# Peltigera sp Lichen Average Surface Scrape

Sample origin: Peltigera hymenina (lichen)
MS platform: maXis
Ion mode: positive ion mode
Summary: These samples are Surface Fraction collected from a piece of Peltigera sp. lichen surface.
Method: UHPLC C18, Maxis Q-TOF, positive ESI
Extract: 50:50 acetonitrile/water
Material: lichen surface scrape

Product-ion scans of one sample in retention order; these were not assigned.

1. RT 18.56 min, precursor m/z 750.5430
dominant, > 50 %: 750.540
minor, 4–15 %: 144.109	158.964	202.036	226.943	259.016	315.893	334.330	339.169	352.800	376.310	399.212	401.407	419.328	428.993	488.394	494.405	495.308	542.923	557.075	588.491	590.497	615.487	616.481	618.223	637.266	702.878	746.665

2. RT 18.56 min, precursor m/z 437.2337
dominant, > 50 %: 437.235
major, 15–50 %: 357.351
minor, 4–15 %: 153.052	172.009	175.039	187.994	194.074	200.943	236.149	267.197	293.980	302.902	324.143	330.133	339.243	352.032	357.138	358.351	369.221	371.168	373.172	383.110	393.247	416.370	419.381	422.361	431.321	435.304

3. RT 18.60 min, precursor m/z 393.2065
dominant, > 50 %: 393.209
minor, 4–15 %: 137.098	231.181	329.262	381.410	385.370	390.741	391.201	391.473
trace, ≤ 4 %: 136.832	194.160	284.191	303.859	315.664	325.208	329.222	334.731	362.356	365.309	379.303	391.256

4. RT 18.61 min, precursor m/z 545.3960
dominant, > 50 %: 545.401
minor, 4–15 %: 146.094	147.118	154.182	158.961	161.132	163.147	173.081	174.206	205.198	210.116	228.173	245.158	251.011	337.259	355.692	411.108	411.318	449.279	461.464	472.024	501.249	503.323	511.325	526.120	526.467	543.337	543.399

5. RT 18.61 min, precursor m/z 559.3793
dominant, > 50 %: 559.381
minor, 4–15 %: 150.124	160.135	217.100	218.913	224.124	300.286	314.201	333.163	337.149	341.174	352.804	357.152	373.138	393.228	403.276	420.874	425.345	432.877	479.203	487.390	490.276	532.889	544.548	557.141	557.264	557.350	557.437

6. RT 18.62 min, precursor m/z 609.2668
dominant, > 50 %: 609.269
major, 15–50 %: 362.927	475.222	485.234	521.202	531.233	550.246	561.014	561.240	577.257	591.256
minor, 4–15 %: 214.180	258.152	416.256	477.226	478.240	486.215	487.220	488.216	503.246	522.210	535.229	539.380	558.909	559.221	567.437	578.367	606.506

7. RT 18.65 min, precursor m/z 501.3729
dominant, > 50 %: 501.375
major, 15–50 %: 158.964
minor, 4–15 %: 153.090	162.992	226.952	231.102	245.093	253.058	270.745	293.213	320.859	388.845	395.251	395.829	396.273	410.346	437.217	442.869	445.339	459.077	461.267	465.466	468.283	471.317	481.341	495.593	499.379	499.442

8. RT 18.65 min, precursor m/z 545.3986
dominant, > 50 %: 545.406
minor, 4–15 %: 158.965	166.792	172.020	216.014	217.100	226.946	245.230	253.866	262.772	287.803	296.087	323.145	327.038	360.320	366.341	371.034	431.512	439.161	485.542	487.096	514.887	527.381	529.316	538.643	542.364	542.841	543.380

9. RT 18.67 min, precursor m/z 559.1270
dominant, > 50 %: 559.132
minor, 4–15 %: 221.157	557.409
trace, ≤ 4 %: 141.105	165.008	195.811	204.150	220.049	221.249	226.948	321.315	356.158	357.152	375.842	394.440	425.132	430.913	479.008	503.368	513.957	517.174	525.340	532.150	548.490	551.617	556.344	557.376	557.456

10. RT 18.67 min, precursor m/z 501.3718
dominant, > 50 %: 501.378
major, 15–50 %: 226.952
minor, 4–15 %: 90.976	113.010	158.962	162.903	176.113	177.142	195.104	217.115	227.969	241.077	252.871	294.936	319.175	387.471	388.851	435.312	439.007	440.376	441.320	448.044	454.768	459.205	461.250	492.562	499.306	499.668

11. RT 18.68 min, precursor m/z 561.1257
dominant, > 50 %: 559.133	559.380
major, 15–50 %: 561.129
trace, ≤ 4 %: 158.964

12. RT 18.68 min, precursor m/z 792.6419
dominant, > 50 %: 455.314
major, 15–50 %: 456.316
minor, 4–15 %: 118.980	158.960	162.081	179.124	226.953	270.804	294.971	321.347	360.329	362.933	363.129	377.391	382.990	425.756	451.320	452.373	453.302	454.261	458.395	494.370	519.297	541.289	619.839	778.527	788.499	789.885

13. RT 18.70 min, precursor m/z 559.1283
dominant, > 50 %: 559.130
trace, ≤ 4 %: 157.122	173.078	184.986	214.763	239.091	281.059	294.806	359.387	361.049	386.237	423.515	443.366	446.662	451.332	453.452	462.361	463.393	481.536	493.127	522.673	527.078	531.212	532.263	536.976	556.076	557.389	557.492

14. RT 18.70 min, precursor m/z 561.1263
dominant, > 50 %: 559.130
major, 15–50 %: 559.381	561.129

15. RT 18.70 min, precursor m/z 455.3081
dominant, > 50 %: 455.313
major, 15–50 %: 360.324
minor, 4–15 %: 142.976	151.069	164.032	173.078	173.136	244.223	305.217	331.178	337.277	364.347	373.256	375.123	378.670	391.256	407.780	413.293	421.674	437.390	438.401	438.481	442.344	452.319	452.435	452.803	453.193	453.786

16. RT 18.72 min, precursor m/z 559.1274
dominant, > 50 %: 559.129
trace, ≤ 4 %: 217.110	221.115	226.951	235.131	265.131	266.865	267.011	291.137	314.116	323.999	352.909	354.903	373.090	374.110	377.865	410.352	421.907	423.212	454.741	455.785	461.202	539.335	547.109	550.849	556.436	556.694	557.342

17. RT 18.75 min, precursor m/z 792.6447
dominant, > 50 %: 455.313
major, 15–50 %: 456.318
minor, 4–15 %: 205.072	226.950	229.824	246.103	250.941	305.868	306.014	344.793	360.321	361.328	362.922	379.798	381.180	451.316	452.315	455.252	457.318	457.369	459.378	468.954	469.393	486.927	523.374	589.462	624.474	790.790

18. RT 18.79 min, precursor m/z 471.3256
dominant, > 50 %: 471.326
minor, 4–15 %: 129.987	143.877	159.054	171.031	200.958	226.957	265.963	287.110	295.104	310.743	330.172	405.108	405.293	419.368	422.509	425.254	428.293	432.289	441.303	452.427	452.477	452.672	468.311	468.394	469.251	469.335	469.354

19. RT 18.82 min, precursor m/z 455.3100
dominant, > 50 %: 455.310
minor, 4–15 %: 183.807	199.018	227.218	265.961	313.291	321.921	352.250	358.161	360.312	371.156	381.359	424.339	438.285	438.418	439.473	441.298	448.919	452.799	453.283	453.362

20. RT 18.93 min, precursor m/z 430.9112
dominant, > 50 %: 226.950
major, 15–50 %: 158.962	428.305
minor, 4–15 %: 119.084	149.024	149.990	152.892	161.101	173.057	192.173	205.129	226.744	227.946	261.083	294.932	318.868	321.361	356.330	360.338	367.279	371.213	372.150	408.118	419.385	422.746	429.109	429.245	429.313

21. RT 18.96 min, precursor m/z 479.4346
dominant, > 50 %: 461.427	479.437
major, 15–50 %: 321.325	421.365	462.433	477.426
minor, 4–15 %: 103.056	177.121	178.100	227.164	282.292	343.136	351.261	386.058	409.125	422.362	423.389	434.212	439.139	440.146	441.136	441.182	444.969	464.436	465.247	471.328	476.336	477.370

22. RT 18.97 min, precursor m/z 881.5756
dominant, > 50 %: 217.104	881.577
major, 15–50 %: 270.973
minor, 4–15 %: 105.034	158.959	177.052	226.885	226.949	233.115	242.926	252.865	330.220	337.127	352.920	388.098	455.305	465.307	469.942	511.410	587.744	605.894	629.898	676.898	711.118	774.771	776.639	809.561	874.943

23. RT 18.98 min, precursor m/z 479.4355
dominant, > 50 %: 461.428	479.440
major, 15–50 %: 321.329	421.359
minor, 4–15 %: 71.017	125.105	137.098	140.138	217.098	225.136	265.878	284.789	327.204	409.115	422.379	422.424	424.392	435.354	439.131	441.285	442.287	444.122	454.085	461.191	462.431	474.978	476.355	477.410

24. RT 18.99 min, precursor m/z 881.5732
dominant, > 50 %: 217.105	881.578
major, 15–50 %: 218.112	226.951	372.174
minor, 4–15 %: 151.151	158.966	200.951	219.099	252.081	264.187	265.965	270.847	388.855	391.226	420.875	430.916	449.161	520.048	531.240	615.422	620.905	677.484	719.984	744.515	775.165	808.804	864.687

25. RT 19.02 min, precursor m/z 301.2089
dominant, > 50 %: 301.211
minor, 4–15 %: 121.110	142.850	199.133	257.714	283.176	298.244	299.158
trace, ≤ 4 %: 158.109	166.170	215.140	231.093	232.104	232.977	233.857	239.149	240.229	244.993	245.245	251.894	260.894	263.036	268.105	281.066	284.174	285.171	299.218	299.249

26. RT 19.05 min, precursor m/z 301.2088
dominant, > 50 %: 301.212
minor, 4–15 %: 233.015
trace, ≤ 4 %: 107.081	109.938	133.083	156.133	157.135	163.096	170.212	175.095	177.110	177.943	179.209	188.798	195.785	198.118	230.796	236.179	257.120	283.088	283.175	283.855	285.276	287.711	292.940	299.165	299.225	299.355

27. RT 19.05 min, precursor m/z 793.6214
dominant, > 50 %: 221.175	250.176	408.306
major, 15–50 %: 266.173	362.306	409.308
minor, 4–15 %: 94.976	150.088	158.964	178.129	206.149	209.116	220.169	221.122	222.183	236.162	251.179	259.920	294.166	334.306	407.319	410.318	454.135	580.351	587.387	736.487	789.437	791.746

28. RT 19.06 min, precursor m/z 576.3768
dominant, > 50 %: 576.378
major, 15–50 %: 301.212
minor, 4–15 %: 47.058	151.104	168.191	173.081	189.047	209.782	216.915	217.117	266.170	283.973	293.707	302.215	308.942	371.164	381.111	393.062	437.257	438.193	513.455	565.900	567.008	571.510	573.072	573.194	573.423	574.416

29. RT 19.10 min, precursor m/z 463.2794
dominant, > 50 %: 463.281
major, 15–50 %: 394.208
minor, 4–15 %: 135.121	171.023	217.105	226.953	238.110	301.214	303.876	312.031	339.862	346.202	355.139	355.220	356.217	356.743	393.297	393.345	397.330	405.256	417.389	419.502	420.277	447.259	449.349	460.176	461.347	461.770

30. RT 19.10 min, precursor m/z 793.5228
dominant, > 50 %: 793.526
major, 15–50 %: 791.728
minor, 4–15 %: 158.966	226.947	252.178	301.225	351.249	362.915	364.168	367.186	369.183	371.171	376.064	405.116	437.185	466.298	513.346	525.302	601.594	635.468	694.297	724.629	725.551	726.409	727.729	729.534	760.514	790.397
